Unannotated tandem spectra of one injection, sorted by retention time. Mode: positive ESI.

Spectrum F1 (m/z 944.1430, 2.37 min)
104.108 [5.3]
487.278 [4.0]
488.296 [0.6]
524.374 [1.1]
546.354 [35.8]
547.335 [1.0]
547.361 [1.9]
562.324 [1.0]
786.472 [1.3]
786.498 [0.8]
816.025 [19.5]
816.523 [4.9]
886.558 [0.7]
901.457 [1.0]
901.489 [2.3]
914.014 [0.7]
937.537 [0.7]
941.117 [1.3]
941.158 [0.8]
944.145 [100.0]

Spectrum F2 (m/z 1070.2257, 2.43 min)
104.107 [1.6]
487.281 [20.6]
488.285 [6.4]
538.391 [1.7]
546.356 [96.7]
547.360 [44.9]
627.469 [1.4]
805.028 [1.4]
1067.304 [2.5]
1070.225 [100.0]

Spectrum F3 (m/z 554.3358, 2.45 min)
104.106 [10.8]
184.072 [3.2]
203.004 [3.1]
242.050 [1.6]
262.081 [4.2]
321.023 [1.4]
341.303 [2.0]
377.088 [4.3]
433.149 [1.7]
447.219 [2.2]
481.137 [1.3]
487.282 [10.6]
496.342 [14.7]
503.259 [4.2]
506.296 [2.7]
506.363 [1.8]
537.198 [8.4]
537.412 [1.4]
537.449 [3.1]
546.356 [34.8]
547.352 [1.5]
554.338 [100.0]

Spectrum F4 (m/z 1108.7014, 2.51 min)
104.107 [4.5]
524.375 [17.2]
525.363 [4.0]
542.323 [5.6]
543.340 [6.2]
546.355 [37.9]
547.357 [9.9]
582.435 [3.1]
826.012 [3.5]
1048.551 [5.7]
1049.745 [5.1]
1050.778 [3.6]
1070.713 [3.3]
1077.701 [9.2]
1077.733 [5.5]
1078.224 [3.1]
1078.722 [7.7]
1087.988 [3.4]
1089.645 [3.5]
1090.706 [3.5]
1091.694 [3.1]
1108.711 [100.0]

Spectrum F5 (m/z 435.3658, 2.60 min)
89.060 [19.5]
101.056 [8.3]
133.088 [9.6]
165.085 [8.0]
183.041 [8.4]
228.993 [9.4]
239.150 [100.0]
293.233 [14.2]
353.255 [7.8]
375.233 [4.0]
375.246 [8.0]
391.288 [8.2]
394.290 [16.4]
399.288 [16.6]
400.347 [8.3]
418.216 [12.7]

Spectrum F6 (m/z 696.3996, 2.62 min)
59.063 [87.5]
60.065 [8.0]
525.182 [5.5]
581.246 [26.4]
581.536 [5.2]
637.308 [100.0]
694.123 [5.0]
694.155 [5.9]

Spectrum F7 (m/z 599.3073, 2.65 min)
69.047 [7.1]
119.084 [23.0]
133.065 [2.5]
179.107 [10.0]
219.173 [25.5]
235.145 [2.0]
235.166 [2.0]
243.095 [3.4]
263.138 [6.5]
307.122 [12.8]
364.190 [7.6]
397.200 [10.9]
411.163 [6.3]
411.197 [3.6]
457.159 [18.9]
470.240 [1.9]
526.186 [3.0]
526.294 [2.0]
531.274 [86.1]
540.335 [5.1]
578.795 [4.3]
599.315 [100.0]

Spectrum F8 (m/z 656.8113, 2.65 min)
337.021 [2.1]
393.088 [2.6]
394.094 [1.5]
395.094 [1.2]
469.125 [1.1]
471.129 [1.0]
525.182 [6.8]
526.186 [2.7]
527.185 [9.0]
528.194 [1.1]
581.245 [31.2]
582.250 [8.7]
583.251 [37.3]
584.258 [6.3]
637.308 [93.2]
638.315 [6.1]
639.315 [100.0]
640.318 [21.5]
641.317 [1.2]
648.298 [3.7]
654.331 [15.1]
656.813 [33.5]

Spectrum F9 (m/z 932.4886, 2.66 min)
279.160 [2.1]
581.245 [9.5]
637.308 [100.0]
654.335 [52.3]
932.491 [14.5]

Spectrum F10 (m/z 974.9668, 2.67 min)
525.177 [1.1]
581.244 [12.1]
582.250 [2.0]
637.307 [100.0]
638.311 [17.7]
639.316 [6.5]
640.314 [3.7]
641.319 [1.2]
654.332 [27.4]
655.336 [3.4]
656.331 [1.6]
659.288 [66.1]
660.293 [7.3]
966.452 [5.1]
966.953 [1.3]
971.850 [1.1]
974.965 [79.1]

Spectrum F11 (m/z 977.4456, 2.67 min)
637.298 [1.2]
638.310 [2.0]
639.312 [1.4]
659.292 [85.3]
659.786 [1.5]
660.295 [12.4]
661.302 [1.5]
977.443 [100.0]

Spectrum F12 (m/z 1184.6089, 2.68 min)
119.085 [2.5]
263.128 [1.4]
307.118 [2.1]
397.201 [6.2]
411.181 [3.2]
531.275 [100.0]
548.303 [17.7]
637.307 [7.0]
654.333 [3.3]
1184.607 [40.7]

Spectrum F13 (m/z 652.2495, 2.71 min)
125.000 [1.2]
184.072 [32.2]
185.077 [1.1]
186.082 [1.1]
579.233 [3.5]
581.234 [1.5]
635.291 [100.0]
635.390 [1.3]
637.302 [4.1]
643.304 [1.1]
644.307 [2.0]
644.330 [1.8]

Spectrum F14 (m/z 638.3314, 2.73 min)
337.024 [6.8]
338.029 [3.5]
393.089 [6.0]
394.094 [4.8]
469.123 [2.6]
470.126 [4.0]
525.181 [10.4]
526.187 [27.7]
581.246 [18.3]
582.251 [100.0]
621.316 [3.0]
636.285 [1.8]

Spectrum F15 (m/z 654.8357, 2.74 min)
337.024 [4.8]
393.087 [4.6]
469.119 [2.9]
525.183 [14.6]
526.188 [3.8]
581.246 [51.4]
582.250 [19.4]
637.309 [100.0]
638.314 [63.5]
654.837 [1.9]

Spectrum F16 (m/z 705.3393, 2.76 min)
69.046 [12.9]
86.098 [0.6]
184.073 [8.6]
185.080 [2.2]
427.222 [0.7]
427.275 [0.7]
531.268 [1.8]
541.238 [1.4]
542.207 [0.7]
560.355 [0.8]
562.306 [0.6]
562.332 [0.6]
617.180 [1.3]
644.282 [0.9]
644.348 [0.7]
645.110 [0.9]
645.185 [2.0]
645.324 [3.0]
645.346 [1.1]
663.309 [0.7]
687.440 [2.6]
705.348 [100.0]

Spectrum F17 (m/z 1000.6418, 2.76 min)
151.096 [24.5]
347.315 [41.8]
363.305 [1.5]
364.343 [100.0]
637.313 [6.1]
644.329 [1.4]
659.292 [6.6]
660.305 [1.2]
938.384 [1.3]
1000.643 [80.1]

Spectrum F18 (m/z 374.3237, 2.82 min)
67.056 [1.8]
69.070 [2.5]
81.071 [2.6]
83.086 [2.9]
93.070 [1.5]
95.086 [2.9]
97.102 [2.3]
107.087 [1.7]
109.100 [2.6]
121.101 [7.0]
135.116 [6.6]
137.134 [1.6]
149.132 [3.7]
151.147 [1.4]
163.149 [2.0]
165.164 [1.4]
247.242 [22.9]
265.253 [62.1]
283.263 [9.5]
339.290 [98.0]
357.301 [100.0]
374.326 [27.9]

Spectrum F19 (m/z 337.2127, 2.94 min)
59.062 [100.0]
279.098 [4.4]
337.213 [37.5]

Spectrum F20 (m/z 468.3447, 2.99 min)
57.070 [0.6]
62.061 [1.9]
75.044 [0.7]
85.098 [0.8]
142.024 [0.6]
149.021 [1.0]
213.144 [1.0]
269.265 [0.5]
283.174 [2.7]
296.324 [0.6]
314.330 [0.9]
327.328 [3.8]
407.281 [2.0]
415.378 [0.7]
425.309 [16.8]
433.400 [7.0]
450.338 [14.1]
451.369 [2.3]
451.403 [3.1]
468.346 [100.0]

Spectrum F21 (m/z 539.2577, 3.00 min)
104.104 [0.7]
107.048 [3.3]
117.069 [0.8]
131.087 [2.0]
141.064 [0.9]
144.057 [1.2]
147.076 [0.8]
159.080 [22.4]
175.015 [6.1]
184.072 [4.8]
185.072 [1.0]
231.079 [7.2]
253.117 [3.5]
253.136 [0.5]
261.113 [3.2]
370.952 [0.7]
477.244 [1.5]
483.196 [14.6]
520.943 [0.5]
521.368 [1.3]
521.394 [1.3]
539.259 [100.0]

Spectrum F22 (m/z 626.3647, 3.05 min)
88.112 [10.8]
135.075 [0.6]
185.076 [0.7]
283.271 [0.9]
295.113 [0.9]
301.137 [2.9]
301.266 [1.8]
348.258 [0.5]
355.081 [0.5]
369.382 [1.3]
566.266 [1.3]
566.296 [0.6]
566.313 [2.2]
567.230 [0.6]
568.303 [0.6]
573.336 [1.0]
591.287 [1.3]
608.344 [1.7]
609.257 [0.7]
609.324 [3.0]
624.343 [1.4]
626.364 [100.0]

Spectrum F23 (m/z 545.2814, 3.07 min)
165.031 [2.8]
183.041 [12.1]
229.002 [31.4]
361.106 [1.0]
379.106 [8.8]
435.170 [100.0]
545.281 [49.1]

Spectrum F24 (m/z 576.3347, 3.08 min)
111.039 [1.6]
119.085 [23.6]
133.062 [6.2]
149.020 [3.0]
150.028 [2.2]
205.087 [1.9]
206.088 [2.1]
235.147 [1.7]
243.098 [2.3]
263.127 [8.3]
279.111 [2.4]
279.165 [5.1]
280.163 [3.1]
281.164 [4.8]
307.114 [2.4]
397.203 [11.3]
411.175 [5.3]
531.275 [100.0]
532.262 [1.3]
535.246 [1.3]
559.258 [1.3]
576.335 [83.8]

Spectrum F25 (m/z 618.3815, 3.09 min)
88.074 [1.2]
88.113 [29.6]
119.081 [0.7]
133.066 [0.6]
161.134 [0.8]
184.072 [0.7]
263.120 [0.6]
397.209 [1.2]
435.177 [1.4]
500.184 [0.8]
531.279 [8.2]
559.165 [3.8]
618.375 [100.0]

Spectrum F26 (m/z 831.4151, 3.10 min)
184.072 [2.4]
301.142 [14.6]
553.257 [100.0]
813.563 [2.0]
831.410 [30.6]

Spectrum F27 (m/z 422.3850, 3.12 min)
85.100 [3.1]
89.060 [15.5]
107.064 [4.3]
123.081 [3.7]
133.083 [9.4]
133.096 [3.8]
144.114 [8.0]
167.043 [3.2]
177.117 [8.3]
195.120 [65.9]
223.151 [22.7]
223.177 [2.5]
321.217 [6.0]
327.039 [4.5]
362.165 [4.7]
369.328 [6.4]
387.330 [35.4]
404.296 [5.0]
405.324 [4.1]
405.359 [100.0]
405.396 [3.3]
422.379 [59.6]

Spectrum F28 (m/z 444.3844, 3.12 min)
59.063 [19.5]
71.085 [2.9]
88.109 [4.7]
139.108 [2.7]
184.068 [3.1]
185.109 [2.1]
185.121 [1.6]
310.211 [9.5]
315.262 [6.2]
324.230 [8.3]
367.268 [1.5]
384.251 [4.5]
386.318 [4.5]
400.076 [4.6]
409.330 [7.0]
427.248 [1.6]
427.270 [3.2]
427.292 [4.8]
427.384 [17.1]
444.382 [100.0]

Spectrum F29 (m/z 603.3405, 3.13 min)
59.062 [5.5]
73.082 [0.9]
325.258 [2.0]
325.275 [2.0]
435.167 [5.3]
467.151 [1.6]
543.226 [1.7]
545.264 [1.7]
562.274 [0.9]
603.347 [100.0]

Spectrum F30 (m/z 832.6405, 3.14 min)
133.085 [0.9]
177.115 [0.6]
184.073 [2.3]
301.142 [3.0]
302.147 [1.8]
357.339 [0.8]
553.258 [12.2]
554.262 [17.9]
591.363 [0.8]
814.549 [2.9]
814.588 [1.2]
815.614 [7.0]
832.638 [100.0]

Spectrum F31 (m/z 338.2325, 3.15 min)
59.062 [100.0]
60.064 [12.7]
60.081 [23.4]
111.052 [1.5]
149.021 [6.6]
205.082 [2.1]
205.094 [1.4]
255.135 [1.5]
279.165 [2.4]
303.185 [5.0]

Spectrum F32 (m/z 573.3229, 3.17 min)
119.087 [4.7]
133.067 [2.8]
133.100 [4.8]
161.132 [18.2]
263.124 [6.9]
267.153 [1.7]
295.141 [1.8]
295.154 [0.6]
307.114 [5.4]
319.259 [1.2]
329.243 [1.9]
411.174 [2.8]
411.196 [2.1]
426.357 [1.4]
511.207 [6.6]
556.302 [3.2]
556.331 [3.5]
556.351 [6.8]
556.436 [2.4]
556.480 [2.4]
573.321 [100.0]

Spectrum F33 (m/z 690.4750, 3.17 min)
86.096 [0.6]
184.070 [10.1]
301.130 [0.8]
301.154 [0.7]
302.146 [0.7]
330.249 [0.9]
345.215 [1.4]
346.223 [1.2]
369.347 [1.1]
369.364 [0.8]
406.231 [0.9]
411.239 [0.8]
412.257 [1.0]
629.455 [1.0]
629.494 [0.8]
630.365 [0.9]
630.485 [18.8]
631.211 [0.5]
649.448 [0.8]
673.371 [1.0]
688.258 [0.5]
690.467 [100.0]

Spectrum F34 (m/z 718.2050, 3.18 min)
184.077 [6.0]
302.140 [1.3]
329.265 [3.4]
367.284 [2.1]
614.194 [2.8]
616.179 [100.0]
616.230 [2.8]
617.160 [9.7]
617.179 [2.8]
617.201 [4.5]
640.121 [3.8]
659.277 [3.8]
677.232 [3.9]
718.195 [23.4]

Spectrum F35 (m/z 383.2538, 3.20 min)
81.071 [1.5]
301.141 [13.6]
323.226 [100.0]
324.222 [2.0]
324.237 [3.7]
341.236 [3.8]
383.255 [73.4]

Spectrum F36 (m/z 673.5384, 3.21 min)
315.227 [1.3]
329.243 [100.0]
367.282 [18.7]
389.262 [6.4]
613.497 [1.7]
673.537 [43.5]

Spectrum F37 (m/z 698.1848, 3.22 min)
351.299 [1.1]
352.301 [1.3]
352.316 [1.6]
498.151 [1.6]
521.135 [7.5]
579.121 [2.0]
594.178 [12.0]
638.159 [100.0]
638.292 [2.4]
638.334 [1.5]
638.512 [1.2]
639.371 [1.2]
656.163 [7.2]
656.191 [4.8]
681.462 [1.2]
698.181 [56.4]

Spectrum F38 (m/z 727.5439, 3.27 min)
309.211 [10.7]
323.227 [2.2]
383.251 [6.3]
443.269 [22.7]
544.408 [1.4]
607.498 [3.2]
667.520 [100.0]
668.402 [2.0]
668.521 [1.5]
727.537 [15.7]

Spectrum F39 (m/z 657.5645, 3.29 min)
89.059 [2.0]
299.249 [4.5]
313.272 [1.8]
330.250 [1.7]
367.280 [15.5]
373.293 [34.7]
483.236 [2.5]
494.291 [2.6]
557.173 [5.5]
575.371 [1.9]
575.390 [5.4]
592.371 [2.3]
597.269 [2.3]
597.377 [6.1]
616.177 [100.0]
617.152 [2.3]
617.185 [4.9]
638.153 [1.8]
640.315 [12.1]
640.355 [13.4]
640.437 [3.5]
640.506 [8.4]

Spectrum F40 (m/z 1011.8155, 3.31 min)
309.203 [1.7]
383.255 [1.7]
401.259 [2.1]
667.521 [62.8]
727.352 [0.7]
727.452 [2.7]
727.500 [2.1]
727.552 [9.5]
733.500 [0.9]
951.613 [4.2]
951.639 [3.0]
951.710 [1.6]
951.743 [6.7]
951.810 [2.5]
952.784 [0.8]
981.644 [0.8]
1011.807 [100.0]

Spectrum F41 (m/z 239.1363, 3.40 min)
59.050 [7.8]
77.036 [4.5]
77.045 [3.3]
83.085 [3.5]
84.082 [7.0]
88.112 [1.8]
105.034 [39.0]
155.049 [3.2]
163.076 [100.0]
170.081 [5.0]
194.959 [3.5]
197.101 [12.5]
222.157 [5.7]
224.127 [3.8]
239.138 [49.2]

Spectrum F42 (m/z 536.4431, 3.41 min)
59.062 [3.1]
140.069 [4.2]
281.060 [5.5]
341.037 [1.9]
393.323 [2.0]
395.365 [3.5]
414.378 [2.6]
415.033 [5.2]
424.345 [3.1]
442.360 [3.6]
442.383 [5.6]
459.290 [1.1]
459.331 [8.8]
460.373 [19.1]
460.404 [2.2]
478.263 [2.8]
478.391 [85.2]
503.101 [1.1]
518.336 [1.7]
519.131 [2.3]
519.357 [1.2]
536.444 [100.0]

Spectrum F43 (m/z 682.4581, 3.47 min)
59.063 [8.0]
119.084 [4.0]
133.064 [1.3]
133.073 [1.5]
279.135 [1.7]
307.119 [2.5]
411.174 [5.9]
413.193 [1.4]
441.189 [3.9]
531.275 [13.9]
545.266 [2.5]
581.271 [2.1]
600.431 [2.8]
608.273 [4.4]
609.274 [1.4]
622.189 [3.8]
637.344 [14.1]
665.299 [1.8]
665.345 [22.3]
665.410 [1.8]
665.456 [1.8]
682.461 [100.0]

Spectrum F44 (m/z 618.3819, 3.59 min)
88.113 [17.6]
411.321 [0.6]
455.357 [1.1]
531.276 [2.9]
545.152 [0.8]
557.163 [0.6]
558.185 [0.9]
559.172 [8.9]
559.319 [0.7]
559.346 [0.5]
583.389 [1.0]
583.438 [1.2]
601.353 [1.3]
601.399 [0.5]
609.958 [0.8]
616.224 [0.6]
616.412 [0.7]
618.383 [100.0]

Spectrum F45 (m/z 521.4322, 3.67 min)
59.062 [19.8]
104.106 [1.1]
124.996 [1.6]
128.948 [0.7]
130.157 [1.0]
131.078 [2.4]
184.073 [7.7]
185.080 [2.8]
215.124 [0.9]
391.282 [1.7]
403.346 [1.3]
415.273 [2.6]
447.323 [1.3]
460.989 [1.8]
463.371 [1.5]
463.387 [1.4]
503.314 [1.4]
503.348 [3.3]
503.406 [1.4]
504.281 [1.4]
504.311 [3.9]
521.431 [100.0]

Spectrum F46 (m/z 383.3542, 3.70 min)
67.054 [3.1]
81.070 [3.0]
95.084 [2.5]
109.101 [33.5]
123.114 [2.5]
127.111 [9.0]
145.108 [1.7]
157.101 [2.5]
300.186 [1.7]
301.142 [100.0]
302.169 [1.4]
323.217 [3.3]
339.000 [1.8]
365.313 [3.0]
365.336 [5.6]
365.354 [3.2]

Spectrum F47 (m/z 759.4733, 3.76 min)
163.113 [2.4]
184.072 [4.2]
217.155 [6.0]
219.174 [26.5]
266.978 [10.9]
306.112 [5.3]
346.172 [2.7]
369.233 [1.9]
369.289 [2.3]
413.261 [2.5]
446.390 [2.2]
468.201 [2.3]
468.222 [3.5]
482.302 [2.1]
484.270 [2.0]
524.279 [26.4]
564.354 [1.8]
630.321 [6.4]
686.385 [5.5]
742.462 [7.2]
742.541 [4.8]
759.478 [100.0]

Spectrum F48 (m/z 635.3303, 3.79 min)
163.108 [1.5]
215.139 [0.7]
219.172 [3.6]
223.050 [0.7]
271.204 [1.1]
279.114 [1.6]
335.180 [0.7]
361.094 [1.9]
413.263 [0.6]
467.138 [4.7]
523.203 [11.5]
579.267 [16.6]
618.188 [2.3]
618.426 [0.6]
635.324 [100.0]

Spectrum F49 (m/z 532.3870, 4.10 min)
71.084 [1.9]
97.103 [2.9]
119.083 [3.0]
129.054 [2.0]
149.130 [2.3]
167.144 [2.8]
233.219 [2.1]
241.194 [1.7]
269.251 [1.8]
279.158 [1.8]
289.287 [2.1]
307.297 [3.1]
325.312 [9.2]
333.319 [1.7]
353.309 [10.6]
370.330 [6.9]
370.344 [5.5]
413.333 [2.2]
473.370 [5.9]
515.347 [21.2]
530.592 [1.9]
532.384 [100.0]

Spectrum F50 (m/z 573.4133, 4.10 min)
59.062 [10.8]
119.082 [2.5]
133.102 [1.6]
161.130 [6.7]
177.091 [0.8]
263.121 [4.7]
305.166 [1.0]
397.203 [2.0]
411.158 [0.8]
413.278 [0.8]
573.412 [100.0]

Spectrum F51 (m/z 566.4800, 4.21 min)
88.112 [28.6]
161.132 [0.9]
175.147 [0.7]
369.352 [33.3]
419.350 [0.9]
461.358 [0.9]
479.375 [5.5]
566.478 [100.0]

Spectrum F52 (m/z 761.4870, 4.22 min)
179.109 [2.5]
184.073 [3.7]
194.117 [1.9]
195.120 [0.8]
219.175 [47.2]
220.177 [1.1]
221.178 [0.6]
301.144 [1.0]
525.283 [0.7]
550.524 [3.5]
598.307 [0.7]
614.187 [0.8]
688.392 [2.8]
701.220 [0.9]
701.392 [7.0]
743.434 [0.7]
743.530 [1.1]
743.556 [1.0]
744.454 [18.5]
744.560 [1.5]
744.591 [1.1]
761.491 [100.0]

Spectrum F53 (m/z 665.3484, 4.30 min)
119.086 [13.7]
133.064 [12.6]
235.144 [4.0]
237.163 [22.4]
243.098 [1.8]
249.128 [2.5]
259.095 [1.7]
279.122 [5.3]
307.118 [3.1]
397.229 [1.4]
411.183 [10.4]
413.203 [2.8]
413.230 [1.8]
429.186 [7.9]
441.192 [5.9]
441.220 [1.4]
531.277 [2.0]
545.247 [1.9]
545.266 [2.7]
603.220 [1.6]
607.452 [3.2]
665.351 [100.0]

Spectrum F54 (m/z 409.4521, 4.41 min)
57.072 [0.6]
71.086 [0.7]
113.133 [0.8]
149.023 [23.8]
150.026 [11.2]
167.033 [3.3]
168.037 [1.7]
213.230 [0.9]
241.265 [0.8]
262.153 [0.9]
279.159 [1.3]
280.165 [2.1]
391.292 [0.6]
392.287 [22.7]
409.453 [100.0]

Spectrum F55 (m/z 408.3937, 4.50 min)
57.072 [2.5]
71.086 [4.4]
113.132 [4.9]
121.027 [1.3]
149.023 [100.0]
167.034 [17.7]
261.148 [4.1]
279.159 [11.1]
391.286 [56.5]

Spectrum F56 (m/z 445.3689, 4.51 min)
151.073 [3.9]
163.141 [2.8]
165.088 [6.3]
167.070 [16.5]
175.074 [4.1]
177.092 [5.1]
191.105 [4.1]
203.108 [7.8]
205.126 [3.9]
217.118 [2.8]
221.115 [6.1]
231.136 [4.2]
245.152 [3.0]
312.295 [4.1]
319.224 [3.4]
399.355 [3.4]
399.373 [3.4]
409.351 [5.1]
415.351 [7.6]
427.358 [26.1]
428.375 [3.9]
445.372 [100.0]

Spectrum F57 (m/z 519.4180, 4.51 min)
59.060 [8.2]
59.068 [2.4]
129.102 [23.2]
181.051 [4.2]
361.337 [4.8]
361.350 [3.6]
385.294 [3.1]
413.259 [18.1]
413.275 [8.1]
413.302 [5.1]
437.188 [3.9]
459.248 [2.7]
459.283 [10.5]
459.355 [15.6]
461.391 [21.6]
484.382 [9.7]
501.353 [22.6]
501.378 [9.9]
502.286 [6.3]
519.418 [100.0]

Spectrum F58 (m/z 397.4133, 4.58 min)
59.062 [88.0]
60.065 [11.5]
60.082 [4.1]
83.086 [1.7]
88.112 [1.4]
119.027 [3.2]
121.099 [1.6]
135.117 [2.2]
149.023 [3.3]
155.030 [4.2]
163.148 [1.3]
173.040 [6.6]
226.216 [1.7]
240.232 [1.4]
279.174 [1.5]
285.166 [8.6]
296.193 [2.1]
296.291 [1.6]
303.306 [6.1]
321.317 [10.6]
338.342 [100.0]
379.301 [2.6]

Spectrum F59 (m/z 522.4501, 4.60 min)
88.112 [7.6]
132.118 [2.1]
132.133 [3.0]
151.079 [1.5]
165.091 [3.8]
179.070 [1.4]
184.068 [2.8]
184.078 [2.7]
191.108 [1.2]
223.102 [2.7]
301.208 [2.8]
402.365 [1.4]
409.342 [2.7]
427.356 [6.9]
427.380 [1.8]
445.136 [1.5]
445.369 [46.0]
487.379 [100.0]
504.365 [3.6]
505.379 [3.6]
505.399 [3.0]
522.456 [14.5]

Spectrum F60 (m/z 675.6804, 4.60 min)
184.073 [3.5]
185.073 [1.4]
186.079 [1.2]
226.208 [1.5]
285.162 [1.4]
303.300 [3.6]
321.319 [8.1]
338.341 [100.0]
397.297 [4.1]
557.156 [3.4]
615.195 [1.5]
616.177 [40.6]
617.181 [2.0]
640.641 [1.9]
657.522 [2.2]
658.510 [2.3]
658.547 [2.1]
675.683 [52.6]

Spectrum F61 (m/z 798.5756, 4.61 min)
113.133 [0.7]
149.022 [7.0]
167.032 [2.8]
184.071 [13.8]
261.149 [1.8]
279.159 [4.4]
391.285 [59.3]
408.312 [2.4]
615.474 [0.6]
780.560 [40.1]
781.360 [0.6]
798.569 [100.0]

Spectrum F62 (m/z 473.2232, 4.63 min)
57.072 [1.4]
117.010 [2.8]
129.008 [1.6]
147.020 [16.4]
147.117 [4.3]
159.020 [2.6]
165.031 [7.5]
210.992 [5.6]
215.083 [1.8]
225.067 [1.7]
229.003 [7.4]
287.024 [1.2]
305.034 [8.7]
361.097 [18.3]
361.195 [2.7]
387.150 [2.1]
415.839 [1.3]
417.160 [100.0]
473.223 [46.3]

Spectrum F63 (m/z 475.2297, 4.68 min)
147.020 [5.7]
147.117 [2.1]
148.025 [2.1]
148.119 [1.8]
149.024 [2.1]
159.021 [1.2]
165.031 [2.2]
210.994 [1.9]
229.002 [1.5]
306.039 [1.7]
307.040 [2.1]
333.094 [1.2]
362.099 [3.0]
363.104 [7.1]
363.205 [1.5]
389.160 [1.3]
417.163 [3.6]
417.832 [1.4]
418.162 [29.2]
418.248 [1.4]
419.167 [100.0]
475.230 [76.0]

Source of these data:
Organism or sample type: Mus musculus
Treatment: high-fat diet
Time: 24 weeks of age
Strain: C57BL/6
Material: plasma
Data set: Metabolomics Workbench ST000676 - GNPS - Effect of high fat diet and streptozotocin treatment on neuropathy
